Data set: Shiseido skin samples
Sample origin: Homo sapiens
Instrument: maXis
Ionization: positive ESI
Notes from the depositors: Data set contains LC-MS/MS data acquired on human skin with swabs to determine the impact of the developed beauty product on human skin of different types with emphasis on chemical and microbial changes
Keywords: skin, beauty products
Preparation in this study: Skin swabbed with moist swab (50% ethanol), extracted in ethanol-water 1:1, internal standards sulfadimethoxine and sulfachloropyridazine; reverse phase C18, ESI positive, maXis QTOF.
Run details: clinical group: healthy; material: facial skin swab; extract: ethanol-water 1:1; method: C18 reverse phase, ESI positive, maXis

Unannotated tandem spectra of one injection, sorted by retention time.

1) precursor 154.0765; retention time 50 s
[105.0372,10%]
[118.0911,8%]
[125.0032,12%]
[132.0446,16%]
[133.0168,8%]
[136.1059,19%]
[137.8213,4%]
[140.0033,3%]
[144.0276,6%]
[145.9962,5%]
[149.0137,4%]
[154.0756,100%]

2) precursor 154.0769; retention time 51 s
[105.0368,28%]
[109.0665,12%]
[114.0457,11%]
[116.0526,20%]
[125.0057,10%]
[125.0533,3%]
[132.0448,23%]
[133.0228,10%]
[133.0540,11%]
[135.9431,19%]
[141.0493,13%]
[142.9888,25%]
[144.0293,11%]
[151.0312,11%]
[154.0758,100%]

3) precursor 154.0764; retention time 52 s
[78.0802,1%]
[87.0269,5%]
[105.0362,5%]
[114.0471,4%]
[116.0095,4%]
[118.1314,1%]
[125.0582,7%]
[132.0484,4%]
[134.0628,9%]
[134.9381,2%]
[136.1107,7%]
[141.0456,3%]
[144.0296,5%]
[145.0670,1%]
[151.0276,4%]
[154.0759,100%]

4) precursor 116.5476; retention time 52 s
[77.0616,72%]
[99.0865,100%]
[105.0426,82%]

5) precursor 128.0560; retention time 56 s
[81.0684,21%]
[91.9611,15%]
[105.0392,100%]
[114.0450,43%]
[117.0371,23%]
[117.1010,9%]
[126.0554,38%]

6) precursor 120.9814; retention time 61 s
[84.9589,82%]
[84.9748,18%]
[84.9944,11%]
[102.9709,64%]
[120.9792,100%]

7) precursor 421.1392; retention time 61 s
[157.0856,55%]
[173.0463,29%]
[176.0658,14%]
[191.0569,25%]
[193.0589,10%]
[208.0565,19%]
[213.1999,7%]
[215.0166,15%]
[241.0404,15%]
[242.0481,28%]
[260.0447,16%]
[269.9269,14%]
[287.0120,18%]
[288.0490,8%]
[288.9118,14%]
[295.9961,39%]
[304.1652,14%]
[305.0506,100%]
[306.0603,17%]
[307.1028,21%]
[307.1536,15%]
[325.0724,18%]
[329.0919,61%]
[357.0407,22%]
[386.8560,15%]
[421.1452,27%]

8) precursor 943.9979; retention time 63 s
[538.6537,7%]
[540.7337,12%]
[673.7675,7%]
[697.5984,5%]
[716.9516,3%]
[761.2807,6%]
[787.6677,6%]
[812.3546,9%]
[876.2357,6%]
[902.0413,6%]
[926.8289,2%]
[943.9916,100%]

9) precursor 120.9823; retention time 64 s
[84.9598,100%]
[90.5303,7%]
[90.6729,4%]
[102.9698,39%]
[120.9798,42%]

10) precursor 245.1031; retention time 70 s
[205.0939,16%]
[210.0756,3%]
[225.9969,15%]
[229.1231,19%]
[230.9281,20%]
[241.0616,18%]
[245.0993,100%]

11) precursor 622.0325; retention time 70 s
[290.9276,59%]
[310.9845,14%]
[329.9586,64%]
[334.1968,24%]
[352.9489,54%]
[356.9140,55%]
[368.3040,67%]
[368.8909,55%]
[439.9926,100%]
[475.9905,53%]
[536.7993,32%]
[540.0358,66%]
[542.2398,79%]
[547.9049,87%]
[555.5320,15%]
[558.0108,65%]
[580.7938,65%]
[583.0423,34%]
[586.7778,60%]
[602.0920,54%]
[604.8970,51%]

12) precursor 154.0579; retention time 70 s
[113.9642,5%]
[125.0010,18%]
[133.0028,3%]
[133.9942,2%]
[135.0191,11%]
[154.0568,100%]

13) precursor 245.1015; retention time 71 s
[143.1223,25%]
[167.1034,12%]
[209.9085,6%]
[216.9632,21%]
[221.0742,14%]
[229.1460,17%]
[245.1003,100%]

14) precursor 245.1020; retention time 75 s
[95.0865,16%]
[130.1221,13%]
[200.9965,3%]
[225.9941,12%]
[227.0497,22%]
[229.1190,12%]
[245.1026,100%]

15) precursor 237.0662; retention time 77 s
[101.0572,16%]
[133.0168,30%]
[189.0476,14%]
[195.0488,12%]
[206.0666,13%]
[207.0483,11%]
[209.0672,23%]
[219.0546,68%]
[234.9450,12%]
[237.0627,100%]

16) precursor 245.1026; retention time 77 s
[98.0727,18%]
[181.0641,16%]
[203.0505,17%]
[209.9340,13%]
[226.9606,6%]
[229.0103,8%]
[229.0602,15%]
[234.0226,14%]
[245.1011,100%]

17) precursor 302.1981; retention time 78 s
[133.0141,48%]
[167.0376,40%]
[182.0841,100%]
[184.9624,9%]
[197.0099,39%]
[203.0634,57%]
[256.9381,36%]
[260.9225,74%]
[273.1053,69%]
[282.0040,78%]
[283.1721,56%]
[285.0680,75%]
[300.1814,40%]

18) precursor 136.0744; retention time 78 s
[117.0878,7%]
[136.0723,100%]

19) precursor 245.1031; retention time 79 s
[162.9702,8%]
[191.0763,10%]
[193.9750,11%]
[198.9587,8%]
[200.9380,11%]
[229.0149,9%]
[231.0208,11%]
[245.1037,100%]

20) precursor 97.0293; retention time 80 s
[78.9974,100%]

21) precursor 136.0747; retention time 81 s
[104.0328,3%]
[136.0750,100%]

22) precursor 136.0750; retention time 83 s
[134.5582,11%]
[136.0741,100%]

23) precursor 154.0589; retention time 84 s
[109.0995,4%]
[113.9631,6%]
[119.0418,6%]
[125.0075,10%]
[132.0476,18%]
[134.9858,5%]
[136.0731,10%]
[136.9531,5%]
[154.0575,100%]

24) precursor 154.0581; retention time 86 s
[108.9564,3%]
[110.0312,26%]
[111.0421,10%]
[123.0387,9%]
[125.0027,8%]
[125.0557,10%]
[132.0462,9%]
[134.9829,12%]
[135.9571,11%]
[141.0513,15%]
[143.0173,16%]
[154.0564,100%]

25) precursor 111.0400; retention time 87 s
[88.0207,4%]
[90.5273,100%]
[98.5115,45%]
[99.1104,15%]
[99.3387,8%]
[99.4517,5%]
[99.5301,89%]
[99.6111,25%]
[100.0221,14%]
[108.5366,77%]

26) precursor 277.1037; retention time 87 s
[151.1437,4%]
[216.9695,7%]
[234.9510,38%]
[237.0610,9%]
[244.9929,11%]
[248.9405,4%]
[259.1048,7%]
[266.9434,7%]
[277.1047,100%]

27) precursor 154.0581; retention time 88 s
[78.9949,3%]
[114.0929,8%]
[117.9373,14%]
[118.9993,9%]
[131.9750,8%]
[132.0437,18%]
[135.9455,4%]
[136.0732,19%]
[154.0579,100%]

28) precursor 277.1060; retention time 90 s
[132.0434,7%]
[177.1695,9%]
[182.0413,7%]
[183.1760,7%]
[194.9087,8%]
[214.9187,9%]
[230.9431,2%]
[234.0669,10%]
[234.2240,1%]
[234.9489,24%]
[237.0398,9%]
[237.0642,5%]
[237.1551,8%]
[241.9235,6%]
[248.9400,8%]
[251.9054,10%]
[259.8955,10%]
[277.1054,100%]

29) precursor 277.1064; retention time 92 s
[163.0717,12%]
[165.0910,13%]
[182.0265,5%]
[194.9070,10%]
[207.0359,25%]
[216.9355,7%]
[230.9323,6%]
[234.9533,10%]
[237.0738,10%]
[248.9397,21%]
[256.0574,9%]
[259.0717,9%]
[266.9484,14%]
[266.9760,12%]
[272.9815,13%]
[277.1039,100%]

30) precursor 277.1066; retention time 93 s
[186.9912,21%]
[191.0596,12%]
[194.9114,21%]
[207.0536,18%]
[219.0527,17%]
[225.0649,21%]
[237.0683,27%]
[251.0792,23%]
[252.9592,22%]
[259.1175,16%]
[266.9505,24%]
[277.1093,100%]

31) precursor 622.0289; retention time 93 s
[226.9126,23%]
[238.9716,9%]
[241.0363,11%]
[248.9197,19%]
[267.9457,15%]
[291.0867,15%]
[291.9388,11%]
[313.2031,16%]
[323.2402,16%]
[334.9403,14%]
[335.9195,19%]
[386.9446,19%]
[414.4904,4%]
[414.8336,10%]
[417.4275,20%]
[449.7809,10%]
[450.8253,26%]
[467.3915,14%]
[476.0019,21%]
[487.4770,15%]
[531.9112,14%]
[539.7654,7%]
[551.0198,21%]
[558.0017,9%]
[622.0267,100%]

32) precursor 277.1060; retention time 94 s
[156.0779,6%]
[173.8814,10%]
[196.0630,7%]
[216.9466,5%]
[229.9115,7%]
[233.1375,6%]
[234.9182,8%]
[235.0220,6%]
[236.0431,4%]
[239.9494,9%]
[251.0995,6%]
[257.2390,3%]
[257.9754,7%]
[258.2572,11%]
[277.1049,100%]

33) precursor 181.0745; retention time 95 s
[99.0478,11%]
[105.9384,13%]
[157.9882,10%]
[159.9668,15%]
[162.0123,18%]
[181.0721,100%]

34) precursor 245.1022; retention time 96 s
[97.9884,19%]
[170.0505,18%]
[193.9435,19%]
[216.9710,11%]
[228.9571,11%]
[229.2214,21%]
[245.0990,100%]

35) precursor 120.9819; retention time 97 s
[84.9588,100%]
[97.0060,18%]
[97.0287,36%]
[102.9689,63%]
[120.9813,20%]

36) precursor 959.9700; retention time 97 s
[157.0841,88%]
[223.0961,92%]
[272.2020,28%]
[544.7887,63%]
[616.1097,11%]
[672.7863,38%]
[676.7245,57%]
[678.8768,32%]
[689.6118,39%]
[700.7811,71%]
[703.0308,34%]
[779.2918,27%]
[784.1788,100%]
[805.9738,42%]
[843.9765,36%]
[866.6265,42%]
[957.9871,99%]

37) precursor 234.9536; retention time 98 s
[133.0201,28%]
[146.0624,18%]
[158.9361,4%]
[164.9300,21%]
[198.0456,14%]
[203.9316,7%]
[205.0105,22%]
[207.0264,26%]
[209.0313,16%]
[209.0743,40%]
[214.9392,23%]
[216.0580,20%]
[216.9484,20%]
[234.9501,100%]

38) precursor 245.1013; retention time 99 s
[133.1078,17%]
[136.0083,12%]
[152.9560,17%]
[178.0301,19%]
[189.0448,24%]
[232.2693,4%]
[245.1021,100%]

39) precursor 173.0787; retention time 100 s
[114.0971,3%]
[133.9800,11%]
[142.9842,14%]
[144.0403,19%]
[154.0594,15%]
[155.0727,15%]
[173.0810,100%]

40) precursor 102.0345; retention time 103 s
[84.9642,44%]
[88.0231,100%]
[99.5314,48%]

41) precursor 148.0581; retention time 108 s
[104.0317,18%]
[117.0392,15%]
[119.0549,12%]
[125.0400,12%]
[126.0443,21%]
[133.9818,11%]
[135.9934,14%]
[139.0524,100%]
[140.0513,8%]
[141.0118,7%]
[148.0542,40%]

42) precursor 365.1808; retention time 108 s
[263.0624,16%]
[265.8852,11%]
[277.0956,6%]
[322.8996,7%]
[355.3951,10%]
[362.9189,9%]
[363.6560,9%]
[365.1773,100%]

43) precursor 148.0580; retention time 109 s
[90.9457,5%]
[104.0286,12%]
[125.0051,8%]
[126.0458,15%]
[131.0670,6%]
[139.0514,100%]
[148.0583,21%]

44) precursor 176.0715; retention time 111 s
[123.0406,12%]
[140.9576,10%]
[153.0002,8%]
[154.0578,29%]
[156.9597,14%]
[157.0866,8%]
[158.0011,6%]
[158.9728,9%]
[176.0712,100%]

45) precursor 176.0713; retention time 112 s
[106.9908,6%]
[112.9897,4%]
[120.9581,7%]
[128.0419,6%]
[140.9616,4%]
[145.0281,5%]
[145.0532,7%]
[154.0572,49%]
[156.9615,5%]
[157.9995,6%]
[160.1851,3%]
[176.0706,100%]

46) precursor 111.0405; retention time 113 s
[88.0216,30%]
[90.5290,33%]
[98.5145,100%]
[99.0174,32%]
[99.1846,5%]
[99.5295,23%]
[108.5375,94%]

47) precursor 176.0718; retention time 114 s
[125.0010,2%]
[126.0464,4%]
[132.0426,15%]
[135.9730,6%]
[147.0512,5%]
[153.0536,5%]
[154.0576,43%]
[156.9768,4%]
[158.9643,6%]
[159.0771,3%]
[159.9688,5%]
[163.0245,6%]
[176.0709,100%]

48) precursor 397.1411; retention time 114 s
[219.0561,7%]
[263.0851,8%]
[307.1049,15%]
[351.1322,100%]
[352.1370,14%]

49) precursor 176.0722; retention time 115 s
[99.0455,2%]
[130.0045,2%]
[132.0427,6%]
[133.9757,3%]
[136.0846,2%]
[141.0507,4%]
[154.0576,20%]
[156.9501,3%]
[156.9841,3%]
[158.0542,2%]
[158.9803,3%]
[159.9745,2%]
[161.0124,2%]
[167.0633,3%]
[176.0707,100%]

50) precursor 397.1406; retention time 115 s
[219.0529,4%]
[263.0805,9%]
[307.1075,18%]
[351.1330,100%]
[352.1368,16%]
[353.1395,4%]

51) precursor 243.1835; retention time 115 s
[85.0552,17%]
[102.0924,38%]
[103.0961,13%]
[123.1146,20%]
[129.0513,16%]
[145.0483,10%]
[184.1673,16%]
[191.0835,18%]
[193.1377,56%]
[193.9442,18%]
[202.1097,41%]
[203.1036,14%]
[209.0583,8%]
[223.9612,6%]
[225.0376,13%]
[243.1855,100%]
